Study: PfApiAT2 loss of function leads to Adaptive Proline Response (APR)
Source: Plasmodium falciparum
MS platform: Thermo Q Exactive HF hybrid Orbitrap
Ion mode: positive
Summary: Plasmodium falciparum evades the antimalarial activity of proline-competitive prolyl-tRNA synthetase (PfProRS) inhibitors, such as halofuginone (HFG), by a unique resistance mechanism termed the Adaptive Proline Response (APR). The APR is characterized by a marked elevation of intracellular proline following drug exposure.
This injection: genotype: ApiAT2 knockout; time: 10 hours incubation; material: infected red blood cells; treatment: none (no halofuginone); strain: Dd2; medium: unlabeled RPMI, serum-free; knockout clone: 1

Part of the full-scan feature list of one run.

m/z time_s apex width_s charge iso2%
262.091 486 8.2e6 6 - -
130.086 487 2.4e8 2 - -
299.043 487 9.6e6 3 1 9
283.069 487 8.9e6 3 - -
74.096 487 8.5e6 4 - -
84.081 487 7.8e6 3 1 -
130.086 487 2.6e8 2 1 -
152.068 487 7.7e6 1 1 -
116.071 487 4.4e6 1 - -
174.050 488 8.0e6 2 1 -
84.081 488 8.4e6 2 - -
158.027 488 6.7e6 3 - -
231.097 489 3.8e7 3 1 1
253.079 489 4.7e6 4 - -
74.096 489 1.1e7 3 - -
70.065 490 4.8e6 1 - -
116.071 490 1.0e8 1 1 -
245.113 490 8.1e7 3 1 1
74.096 490 1.1e7 3 - -
267.095 490 1.0e7 3 1 1
147.076 491 1.5e7 4 1 1
130.050 491 1.3e7 4 1 1
116.071 492 2.7e8 1 - -
169.058 492 5.0e6 5 1 -
185.032 492 5.6e6 5 1 7
70.065 493 4.8e7 2 - -
138.052 494 7.8e6 1 - -
158.027 494 7.6e6 9 1 -
116.071 495 8.7e8 4 1 -
160.034 495 2.9e7 4 1 -
176.008 495 7.0e6 4 1 12
138.052 495 1.4e7 3 1 -
70.065 495 7.7e7 2 1 -
297.079 496 5.6e6 4 1 -
70.065 496 8.4e7 4 - -
334.310 497 6.2e6 19 - -
104.107 497 4.9e6 1 - -
117.074 498 2.2e7 2 - -
74.096 499 1.3e7 3 - -
225.063 500 5.2e6 3 1 -
187.108 500 2.6e8 3 1 1
247.166 500 1.7e8 7 - -
104.107 500 5.6e7 1 1 -
124.087 500 4.1e7 7 1 -
209.089 500 1.5e7 3 1 -
248.169 501 2.1e7 7 1 -
74.096 501 1.5e7 3 - -
104.107 501 1.7e8 1 1 -
158.027 502 7.4e6 6 - -
104.107 503 4.5e8 1 - -
74.096 503 1.4e7 5 - -
104.107 505 8.5e8 2 1 -
217.118 507 1.0e7 4 1 -
132.077 508 6.0e7 3 1 1
170.032 509 4.4e6 5 1 8
104.107 509 3.0e8 2 - -
74.096 510 1.9e7 4 - -
116.071 510 8.1e6 3 - -
160.133 511 2.4e7 4 1 -
74.096 511 2.1e7 1 - -
191.066 511 5.3e6 5 1 -
74.096 512 2.3e7 2 - -
158.027 513 6.8e6 7 - -
74.096 514 2.4e7 2 1 -
160.097 514 1.0e7 3 1 -
158.027 515 6.7e6 2 - -
158.027 516 7.0e6 2 - -
74.096 517 2.0e7 1 - -
158.027 518 7.5e6 4 - -
151.035 521 7.2e6 1 - -
151.035 523 2.7e7 4 1 15
74.096 523 2.2e7 5 - -
128.019 523 2.0e7 6 1 14
241.999 523 4.0e6 5 1 28
110.009 524 2.0e7 5 1 13
158.027 525 7.8e6 4 - -
151.035 526 2.6e7 2 - -
74.096 526 1.8e7 1 1 -
74.096 527 2.2e7 2 - -
104.107 527 1.5e7 1 - -
104.107 528 1.3e7 1 - -
158.027 528 7.3e6 4 - -
204.123 529 1.3e8 4 1 1
530.282 529 5.2e6 5 1 4
116.071 529 4.1e6 2 - -
146.117 529 4.0e6 3 - -
74.096 529 1.8e7 2 1 -
151.035 530 6.4e6 1 - -
74.096 530 1.9e7 4 - -
146.117 530 6.2e6 1 - -
104.107 531 2.5e7 3 1 -
146.117 531 1.0e7 1 - -
158.027 531 6.5e6 1 - -
130.159 532 4.7e6 2 - -
104.107 532 4.0e7 2 1 -
140.961 532 6.3e6 3 1 2
144.982 532 6.0e6 3 1 42
181.988 532 4.4e6 3 1 -
184.986 532 4.1e6 3 1 37
230.113 534 1.4e7 3 1 1
158.027 534 7.2e6 5 - -
146.117 535 4.3e7 4 1 -
74.096 535 1.6e7 1 - -
440.250 536 8.4e6 5 1 4
167.013 536 3.9e6 3 - -
130.159 536 4.5e6 2 - -
125.986 538 1.2e7 15 1 -
167.013 538 6.1e6 6 1 -
74.096 538 1.8e7 1 1 -
162.112 540 7.9e7 5 1 1
188.128 540 7.2e6 4 1 -
158.027 541 7.0e6 6 - -
74.096 543 1.9e7 1 - -
74.096 544 1.8e7 1 - -
104.107 544 1.3e7 2 1 -
158.027 544 6.6e6 2 - -
131.118 545 2.2e7 4 1 -
158.027 546 6.8e6 3 - -
118.086 548 3.5e8 5 1 -
119.090 548 1.9e7 5 1 -
156.042 548 4.2e6 3 - -
257.147 548 3.8e6 3 1 -
140.068 548 5.9e6 5 1 -
158.027 550 7.0e6 3 - -
74.096 551 1.8e7 3 - -
130.159 554 6.1e6 40 - -
175.119 555 2.0e7 2 - -
74.096 555 1.9e7 5 - -
74.096 557 1.8e7 1 - -
175.119 559 1.8e8 6 1 -
74.096 559 1.6e7 2 - -
158.027 561 7.7e6 10 - -
318.213 562 5.1e6 5 - -
144.102 564 9.3e7 4 1 -
74.096 564 1.7e7 2 - -
145.105 564 7.0e6 4 1 -
116.071 564 4.3e6 2 - -
74.096 565 1.7e7 1 - -
156.077 565 1.1e7 2 - -
72.081 566 4.3e6 1 - -
74.096 566 1.7e7 2 - -
123.056 566 4.3e6 5 - -
116.071 566 8.0e6 2 1 1
133.097 566 4.7e6 4 1 1
74.096 567 1.6e7 1 - -
104.107 568 1.1e7 2 1 -
74.096 568 1.7e7 3 - -
89.107 569 4.8e6 3 - -
158.027 569 6.9e6 2 - -
72.081 569 2.3e7 2 1 -
72.081 570 4.7e7 2 - -
86.096 571 4.3e6 3 1 -
156.077 572 2.2e7 10 1 -
189.134 572 6.3e6 4 1 -
72.081 572 6.8e7 4 1 -
89.107 572 1.8e7 4 1 -
147.113 573 1.0e8 4 1 -
130.086 573 5.1e7 4 1 -
148.116 573 6.8e6 4 1 -
169.095 574 4.9e6 4 - -
84.081 574 4.3e6 4 - -
309.165 575 6.3e6 6 1 -
104.107 577 5.3e6 3 1 -
74.096 577 1.7e7 2 - -
72.081 578 1.5e7 1 1 -
158.027 578 7.5e6 8 - -
213.098 578 1.6e7 5 1 -
158.027 579 7.3e6 1 - -
229.154 580 6.5e6 4 1 1
130.159 581 6.7e6 13 - -
158.027 581 7.3e6 2 - -
74.096 582 1.8e7 2 - -
74.096 584 1.9e7 4 - -
104.107 585 7.1e6 4 - -
158.027 586 7.7e6 14 - -
74.096 586 1.6e7 2 - -
234.181 590 9.6e6 5 1 -
74.096 590 1.7e7 1 - -
104.107 593 2.2e7 2 1 -
140.961 593 3.8e6 2 1 2
144.048 593 8.0e6 6 1 -
265.111 594 7.2e7 6 1 4
122.072 594 2.3e7 6 1 -
74.096 595 1.6e7 1 - -
188.175 597 4.2e7 6 1 -
203.150 597 1.3e7 4 1 -
130.159 597 6.2e6 10 1 -
74.096 597 1.7e7 3 1 -
74.096 600 1.8e7 3 - -
158.027 600 7.8e6 6 - -
74.096 601 1.7e7 2 - -
104.107 601 6.2e6 2 1 -
74.096 602 1.6e7 1 - -
158.027 602 7.3e6 1 - -
158.027 605 7.8e6 8 - -
74.096 606 1.6e7 1 - -
74.096 606 1.7e7 2 1 -
241.154 607 4.3e6 20 1 -
130.159 608 7.8e6 18 1 -
74.096 609 1.8e7 3 - -
